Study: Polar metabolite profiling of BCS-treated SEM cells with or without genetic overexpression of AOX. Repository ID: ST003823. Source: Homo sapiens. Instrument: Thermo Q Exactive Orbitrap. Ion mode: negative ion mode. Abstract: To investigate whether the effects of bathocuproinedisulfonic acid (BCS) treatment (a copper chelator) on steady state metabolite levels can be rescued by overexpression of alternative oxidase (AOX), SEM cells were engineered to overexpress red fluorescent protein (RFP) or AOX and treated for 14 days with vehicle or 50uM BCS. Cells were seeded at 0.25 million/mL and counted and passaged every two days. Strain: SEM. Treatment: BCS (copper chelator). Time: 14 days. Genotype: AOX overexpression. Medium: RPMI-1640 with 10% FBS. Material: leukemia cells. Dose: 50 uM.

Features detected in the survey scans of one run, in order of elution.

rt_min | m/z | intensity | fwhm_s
7.49 | 106.022 | 8.6e4 | 12
7.49 | 179.056 | 7.9e4 | 16
7.49 | 478.087 | 7.2e4 | 14
7.52 | 130.014 | 6.4e5 | 9
7.52 | 259.046 | 1.5e5 | 36
7.52 | 405.047 | 1.4e5 | 17
7.52 | 181.070 | 1.2e5 | 12
7.52 | 141.092 | 7.5e4 | 21
7.52 | 118.014 | 7.2e4 | 24
7.52 | 96.009 | 6.3e4 | 6
7.52 | 103.040 | 6.0e4 | 15
7.52 | 132.030 | 5.8e4 | 12
7.54 | 180.067 | 1.4e6 | 12
7.54 | 206.030 | 1.2e6 | 27
7.54 | 479.084 | 2.9e5 | 18
7.54 | 189.090 | 2.0e5 | 11
7.54 | 96.970 | 1.4e5 | 19
7.54 | 321.046 | 1.4e5 | 33
7.54 | 149.045 | 1.3e5 | 20
7.54 | 103.003 | 1.1e5 | 22
7.54 | 96.977 | 9.4e4 | 19
7.54 | 469.083 | 8.5e4 | 16
7.54 | 212.075 | 7.2e4 | 8
7.54 | 131.071 | 6.6e4 | 9
7.54 | 133.014 | 5.9e4 | 14
7.57 | 197.995 | 1.2e5 | 15
7.57 | 207.034 | 9.4e4 | 11
7.57 | 129.030 | 9.3e4 | 19
7.57 | 116.983 | 7.1e4 | 21
7.57 | 221.030 | 7.1e4 | 11
7.57 | 199.097 | 6.3e4 | 24
7.57 | 172.958 | 6.3e4 | 19
7.57 | 127.040 | 6.1e4 | 18
7.57 | 313.004 | 5.8e4 | 14
7.59 | 347.026 | 2.5e5 | 33
7.59 | 223.028 | 1.8e5 | 55
7.59 | 170.993 | 1.2e5 | 15
7.61 | 276.987 | 1.1e6 | 3
7.61 | 426.937 | 9.9e5 | 3
7.61 | 380.986 | 8.7e5 | 3
7.61 | 333.019 | 8.7e5 | 3
7.61 | 408.059 | 8.5e5 | 3
7.61 | 321.985 | 7.3e5 | 3
7.61 | 302.053 | 6.4e5 | 3
7.61 | 426.070 | 5.9e5 | 3
7.61 | 416.946 | 5.9e5 | 3
7.61 | 330.047 | 5.8e5 | 3
7.61 | 275.996 | 5.4e5 | 3
7.61 | 245.015 | 5.2e5 | 3
7.61 | 277.994 | 5.0e5 | 3
7.61 | 427.053 | 4.9e5 | 3
7.61 | 406.043 | 4.6e5 | 22
7.61 | 625.951 | 3.5e5 | 3
7.61 | 289.028 | 3.3e5 | 3
7.61 | 390.049 | 3.1e5 | 14
7.61 | 242.028 | 2.6e5 | 5
7.61 | 292.012 | 2.4e5 | 6
7.61 | 311.169 | 2.0e5 | 12
7.61 | 352.970 | 2.0e5 | 3
7.61 | 325.184 | 2.0e5 | 45
7.61 | 424.054 | 1.9e5 | 18
7.61 | 349.014 | 1.8e5 | 6
7.61 | 407.028 | 1.7e5 | 3
7.61 | 242.176 | 1.7e5 | 3
7.61 | 381.049 | 1.6e5 | 3
7.61 | 237.124 | 1.4e5 | 42
7.61 | 423.069 | 1.4e5 | 14
7.61 | 428.936 | 1.4e5 | 6
7.61 | 407.063 | 1.3e5 | 21
7.61 | 297.154 | 8.6e4 | 5
7.61 | 418.044 | 8.4e4 | 3
7.61 | 320.062 | 8.2e4 | 5
7.61 | 425.003 | 7.9e4 | 6
7.61 | 367.052 | 7.9e4 | 3
7.61 | 284.041 | 7.3e4 | 3
7.61 | 287.058 | 6.9e4 | 18
7.61 | 304.036 | 6.5e4 | 18
7.61 | 347.043 | 6.5e4 | 6
7.62 | 124.022 | 3.9e5 | 60
7.62 | 122.991 | 3.3e5 | 14
7.62 | 110.991 | 3.0e5 | 6
7.62 | 584.975 | 2.4e5 | 3
7.62 | 408.046 | 2.4e5 | 50
7.62 | 93.034 | 2.1e5 | 54
7.62 | 291.008 | 1.9e5 | 18
7.62 | 168.984 | 1.7e5 | 6
7.62 | 200.018 | 1.6e5 | 5
7.62 | 158.127 | 1.6e5 | 56
7.62 | 249.149 | 1.5e5 | 27
7.62 | 382.982 | 1.3e5 | 3
7.62 | 74.991 | 1.3e5 | 50
7.62 | 86.025 | 1.2e5 | 62
7.62 | 426.056 | 1.2e5 | 6
7.62 | 213.186 | 1.2e5 | 42
7.62 | 209.003 | 1.2e5 | 38
7.62 | 113.024 | 1.1e5 | 66
7.62 | 277.944 | 1.0e5 | 3
7.62 | 336.327 | 8.8e4 | 6
7.62 | 135.045 | 8.6e4 | 45
7.62 | 126.020 | 8.6e4 | 8
7.62 | 207.015 | 8.5e4 | 32
7.62 | 244.007 | 8.1e4 | 3
7.62 | 393.036 | 8.1e4 | 5
7.62 | 100.040 | 6.7e4 | 11
7.62 | 257.030 | 6.3e4 | 11
7.65 | 111.009 | 1.3e6 | 21
7.65 | 165.019 | 2.5e5 | 54
7.65 | 784.154 | 1.5e5 | 11
7.65 | 425.056 | 1.4e5 | 6
7.65 | 303.036 | 8.9e4 | 9
7.65 | 100.985 | 7.5e4 | 39
7.66 | 419.068 | 9.5e4 | 45
7.67 | 112.988 | 5.9e5 | 6
7.67 | 166.054 | 3.6e5 | 47
7.67 | 356.998 | 1.2e5 | 9
7.67 | 148.994 | 9.6e4 | 11
7.67 | 405.028 | 9.2e4 | 22
7.67 | 371.066 | 7.8e4 | 35
7.67 | 398.057 | 7.4e4 | 8
7.67 | 402.061 | 6.6e4 | 22
7.67 | 116.080 | 6.4e4 | 15
7.67 | 183.012 | 6.1e4 | 18
7.67 | 204.088 | 5.8e4 | 8
7.67 | 487.093 | 5.8e4 | 8
7.70 | 381.031 | 3.1e5 | 36
7.70 | 458.902 | 2.2e5 | 29
7.70 | 422.003 | 1.8e5 | 30
7.70 | 193.072 | 1.2e5 | 11
7.70 | 88.988 | 1.1e5 | 60
7.70 | 172.958 | 9.2e4 | 17
7.70 | 419.988 | 9.2e4 | 23
7.70 | 200.986 | 8.7e4 | 62
7.70 | 93.019 | 8.2e4 | 32
7.70 | 153.019 | 7.1e4 | 17
7.70 | 152.980 | 6.5e4 | 17
7.70 | 131.023 | 6.2e4 | 29
7.70 | 201.113 | 6.0e4 | 23
7.72 | 401.057 | 4.4e5 | 47
7.72 | 87.009 | 1.1e6 | 23
7.72 | 71.014 | 3.0e5 | 39
7.72 | 193.024 | 1.3e5 | 29
7.72 | 404.044 | 1.2e5 | 20
7.72 | 423.039 | 9.2e4 | 26
7.72 | 185.118 | 7.9e4 | 47
7.72 | 313.004 | 7.3e4 | 20
7.75 | 364.052 | 1.9e5 | 26
7.75 | 254.015 | 1.4e5 | 29
7.75 | 118.014 | 9.6e4 | 24
7.75 | 199.097 | 6.6e4 | 26
7.75 | 149.009 | 6.5e4 | 17
7.77 | 87.045 | 3.2e5 | 60
7.77 | 323.062 | 2.7e5 | 21
7.77 | 162.041 | 2.3e5 | 38
7.77 | 151.040 | 2.1e5 | 60
7.77 | 243.051 | 1.3e5 | 20
7.77 | 390.982 | 1.3e5 | 32
7.77 | 163.113 | 7.0e4 | 32
7.77 | 130.998 | 5.9e4 | 15
7.79 | 563.949 | 6.1e4 | 18
7.80 | 78.919 | 1.1e5 | 12
7.80 | 80.917 | 9.6e4 | 6
7.80 | 397.079 | 8.7e4 | 11
7.80 | 143.035 | 6.8e4 | 32
7.80 | 305.051 | 6.7e4 | 29
7.80 | 273.947 | 6.6e4 | 9
7.80 | 217.016 | 6.1e4 | 24
7.82 | 270.946 | 9.6e5 | 10
7.82 | 220.179 | 3.3e5 | 51
7.82 | 185.155 | 1.1e5 | 27
7.82 | 386.034 | 8.2e4 | 16
7.82 | 399.041 | 7.6e4 | 24
7.82 | 409.026 | 6.1e4 | 17
7.84 | 389.052 | 6.5e4 | 22
7.85 | 403.061 | 2.3e5 | 18
7.85 | 239.059 | 1.6e5 | 53
7.85 | 201.040 | 1.5e5 | 27
7.85 | 179.056 | 1.3e5 | 18
7.85 | 210.034 | 1.2e5 | 50
7.85 | 197.996 | 1.1e5 | 14
7.85 | 505.064 | 8.9e4 | 18
7.85 | 151.996 | 7.7e4 | 17
7.85 | 396.970 | 7.7e4 | 8
7.85 | 135.945 | 7.5e4 | 53
7.85 | 235.170 | 7.4e4 | 36
7.85 | 189.052 | 6.6e4 | 24
7.85 | 145.123 | 6.1e4 | 18
7.85 | 366.970 | 5.9e4 | 21
7.87 | 382.063 | 2.8e5 | 20
7.87 | 298.047 | 7.1e4 | 27
7.87 | 112.988 | 6.4e5 | 12
7.87 | 379.069 | 1.8e5 | 18
7.87 | 366.995 | 1.5e5 | 26
7.87 | 342.045 | 8.6e4 | 18
7.87 | 578.931 | 8.3e4 | 10
7.87 | 93.001 | 6.8e4 | 41
7.87 | 152.035 | 6.4e4 | 15
7.90 | 80.965 | 7.3e5 | 50
7.90 | 95.980 | 1.5e5 | 53
7.90 | 229.986 | 9.9e4 | 5
7.90 | 92.021 | 9.4e4 | 42
7.90 | 295.885 | 8.5e4 | 15
7.90 | 112.999 | 5.9e4 | 9
7.92 | 297.883 | 7.1e4 | 15
7.92 | 191.039 | 2.4e5 | 24
7.92 | 351.074 | 1.8e5 | 11
7.92 | 166.014 | 1.1e5 | 20
7.92 | 161.036 | 1.0e5 | 29
7.92 | 185.112 | 1.0e5 | 56
7.92 | 144.111 | 8.4e4 | 27
7.92 | 131.071 | 6.7e4 | 23
7.92 | 337.042 | 6.5e4 | 3
7.92 | 253.093 | 6.5e4 | 5
7.92 | 166.040 | 6.1e4 | 20
7.95 | 380.064 | 4.3e5 | 12
7.95 | 362.053 | 2.9e5 | 17
7.95 | 247.994 | 1.2e5 | 8
7.95 | 344.976 | 7.6e4 | 15
7.95 | 183.103 | 7.4e4 | 8
7.95 | 433.080 | 6.4e4 | 14
7.98 | 477.069 | 1.6e5 | 10
7.98 | 205.160 | 9.6e4 | 27
7.98 | 116.035 | 7.8e4 | 27
7.98 | 142.015 | 7.6e4 | 9
8.00 | 362.040 | 7.0e5 | 14
8.00 | 376.050 | 1.2e5 | 21
8.00 | 112.988 | 7.3e5 | 6
8.00 | 287.052 | 6.0e5 | 9
8.00 | 380.052 | 4.8e5 | 12
8.00 | 353.008 | 3.8e5 | 9
8.00 | 111.020 | 2.3e5 | 12
8.00 | 341.975 | 2.0e5 | 21
8.00 | 377.053 | 1.4e5 | 11
8.00 | 379.032 | 1.3e5 | 12
8.00 | 393.049 | 1.3e5 | 12
8.00 | 327.047 | 1.1e5 | 8
8.00 | 459.025 | 5.8e4 | 12
8.02 | 378.049 | 3.9e5 | 13
8.02 | 262.018 | 5.8e4 | 9
8.03 | 258.023 | 1.4e5 | 9
8.03 | 321.064 | 1.1e5 | 18
8.03 | 361.057 | 9.9e4 | 12
8.03 | 354.012 | 7.7e4 | 8
8.03 | 365.042 | 7.4e4 | 9
8.05 | 160.991 | 6.3e5 | 20
8.05 | 382.051 | 2.7e5 | 14
8.05 | 305.024 | 1.9e5 | 8
8.05 | 163.079 | 1.0e5 | 9
8.05 | 338.050 | 1.0e5 | 6
8.05 | 175.013 | 9.6e4 | 9
8.05 | 395.064 | 8.9e4 | 13
8.05 | 130.981 | 8.0e4 | 12
8.05 | 207.015 | 7.7e4 | 6
8.05 | 85.009 | 6.7e4 | 6
8.07 | 365.054 | 5.0e5 | 20
8.07 | 349.014 | 3.7e5 | 10
8.07 | 345.027 | 1.3e5 | 13
8.08 | 89.024 | 1.2e6 | 9
8.08 | 369.013 | 6.6e5 | 6
8.08 | 291.053 | 4.4e5 | 6
8.08 | 197.808 | 4.2e5 | 18
8.08 | 367.069 | 3.1e5 | 6
8.08 | 373.062 | 2.9e5 | 15
8.08 | 446.990 | 2.6e5 | 8
8.08 | 163.016 | 1.7e5 | 14
8.08 | 201.052 | 1.6e5 | 14
8.08 | 189.021 | 1.3e5 | 17
8.08 | 394.009 | 1.2e5 | 9
8.08 | 290.056 | 1.1e5 | 6
8.08 | 397.008 | 1.0e5 | 14
8.08 | 366.074 | 8.2e4 | 5
8.08 | 431.030 | 8.1e4 | 10
8.08 | 421.074 | 7.5e4 | 6
8.08 | 277.037 | 7.5e4 | 4
8.10 | 257.041 | 1.0e5 | 9
8.10 | 359.048 | 6.9e4 | 8
8.10 | 165.029 | 8.6e5 | 12
8.10 | 349.039 | 7.5e5 | 9
8.10 | 104.007 | 5.7e5 | 12
8.10 | 163.017 | 4.5e5 | 11
8.10 | 195.051 | 3.7e5 | 12
8.10 | 167.021 | 2.5e5 | 11
8.10 | 353.036 | 2.3e5 | 11
8.10 | 266.998 | 1.7e5 | 12
8.10 | 395.044 | 1.5e5 | 11
8.10 | 365.013 | 1.2e5 | 7
8.10 | 163.035 | 1.1e5 | 11
8.10 | 535.053 | 1.1e5 | 6
8.10 | 200.020 | 8.2e4 | 23
8.10 | 250.145 | 8.1e4 | 8
8.10 | 374.112 | 6.5e4 | 10
8.10 | 222.980 | 6.2e4 | 9
8.10 | 102.976 | 5.9e4 | 9
8.13 | 211.001 | 5.1e5 | 9
8.13 | 338.061 | 4.8e5 | 8
8.13 | 315.033 | 2.0e5 | 14
8.13 | 354.068 | 8.0e4 | 9
8.13 | 371.029 | 7.4e4 | 5
8.13 | 331.053 | 7.0e4 | 7
8.13 | 293.069 | 6.6e4 | 9
8.15 | 336.062 | 1.1e6 | 9
8.15 | 339.074 | 5.7e5 | 6
8.15 | 263.058 | 5.2e5 | 7
8.15 | 341.018 | 3.3e5 | 9
8.15 | 195.811 | 3.2e5 | 24
8.15 | 377.034 | 1.9e5 | 15
8.15 | 199.805 | 1.7e5 | 24
8.15 | 173.082 | 1.6e5 | 12
8.15 | 311.068 | 1.5e5 | 7
8.15 | 357.057 | 1.4e5 | 14
8.15 | 103.000 | 1.4e5 | 6
8.15 | 351.055 | 1.1e5 | 8
8.15 | 329.062 | 9.2e4 | 12
8.15 | 193.008 | 8.6e4 | 6
8.15 | 418.995 | 8.6e4 | 5
8.15 | 163.045 | 8.1e4 | 6
8.17 | 329.073 | 2.6e5 | 8
8.18 | 87.009 | 1.3e6 | 9
8.18 | 117.019 | 1.1e6 | 51
8.18 | 105.008 | 1.6e5 | 12
8.18 | 183.006 | 1.3e5 | 19
8.18 | 338.078 | 1.2e5 | 6
8.18 | 192.988 | 1.2e5 | 7
8.18 | 333.019 | 7.6e4 | 3
8.20 | 260.992 | 8.0e5 | 4
8.20 | 380.066 | 7.5e5 | 3
8.20 | 362.993 | 7.2e5 | 3
8.20 | 586.992 | 4.7e5 | 3
8.20 | 275.013 | 4.5e5 | 3
8.20 | 380.986 | 4.1e5 | 10
8.20 | 350.976 | 3.5e5 | 3
8.20 | 366.987 | 2.7e5 | 4
8.20 | 379.068 | 2.6e5 | 3
8.20 | 426.937 | 2.5e5 | 3
8.20 | 416.946 | 1.6e5 | 5
8.20 | 75.009 | 1.3e6 | 9
8.20 | 357.068 | 4.3e5 | 7
8.20 | 352.070 | 2.8e5 | 9
8.20 | 313.023 | 2.8e5 | 4
8.20 | 299.062 | 2.5e5 | 5
8.20 | 271.066 | 2.4e5 | 4
8.20 | 383.064 | 1.9e5 | 15
8.20 | 277.056 | 1.8e5 | 7
8.20 | 162.839 | 1.7e5 | 6
8.20 | 262.061 | 1.5e5 | 6
8.20 | 114.019 | 1.3e5 | 9
8.20 | 160.842 | 1.2e5 | 7
8.20 | 161.026 | 1.1e5 | 7
8.20 | 366.057 | 1.0e5 | 4
8.20 | 198.986 | 8.3e4 | 12
8.20 | 353.089 | 5.9e4 | 10
8.22 | 326.073 | 9.0e4 | 7
8.23 | 213.981 | 6.4e5 | 62
8.23 | 177.040 | 5.6e5 | 12
8.23 | 124.988 | 3.6e5 | 10
8.23 | 352.056 | 2.6e5 | 12
8.23 | 241.012 | 2.4e5 | 10
8.23 | 239.003 | 2.4e5 | 7
8.23 | 229.958 | 1.3e5 | 9
8.23 | 643.006 | 1.2e5 | 10
8.23 | 395.064 | 1.1e5 | 6
8.23 | 351.073 | 9.8e4 | 7
8.23 | 291.008 | 9.3e4 | 10
8.23 | 589.031 | 7.7e4 | 4
8.23 | 316.036 | 7.1e4 | 10
8.23 | 247.004 | 7.1e4 | 3
8.23 | 319.048 | 6.9e4 | 13
8.23 | 230.067 | 6.6e4 | 3
8.25 | 353.053 | 1.1e6 | 8
8.25 | 350.054 | 2.4e5 | 8
8.25 | 319.994 | 1.3e5 | 9
8.25 | 349.058 | 1.3e5 | 7
8.25 | 369.067 | 6.2e4 | 12
8.25 | 112.988 | 9.9e5 | 7
8.25 | 309.046 | 9.9e5 | 9
8.25 | 228.009 | 5.9e5 | 23
8.25 | 174.012 | 5.6e5 | 26
8.25 | 334.058 | 3.9e5 | 9
8.25 | 567.049 | 2.3e5 | 7
8.25 | 152.996 | 1.6e5 | 16
8.25 | 315.057 | 1.4e5 | 7
8.25 | 343.052 | 1.3e5 | 10
8.25 | 250.028 | 1.3e5 | 9
8.25 | 112.012 | 1.2e5 | 10
8.25 | 282.055 | 1.1e5 | 4
8.25 | 181.072 | 1.1e5 | 9
8.25 | 325.095 | 1.0e5 | 7
8.25 | 154.993 | 9.2e4 | 7
8.25 | 273.072 | 9.2e4 | 7
8.25 | 512.040 | 9.1e4 | 6
8.25 | 303.002 | 8.9e4 | 4
8.25 | 476.027 | 7.1e4 | 4
8.25 | 660.979 | 6.3e4 | 6
8.28 | 249.025 | 1.1e6 | 15
8.28 | 281.051 | 9.9e5 | 7
8.28 | 289.037 | 6.2e5 | 6
8.28 | 144.002 | 4.1e5 | 18
8.28 | 118.051 | 3.1e5 | 17
8.28 | 94.925 | 2.7e5 | 9
8.28 | 246.057 | 2.7e5 | 12
8.28 | 185.969 | 2.5e5 | 12
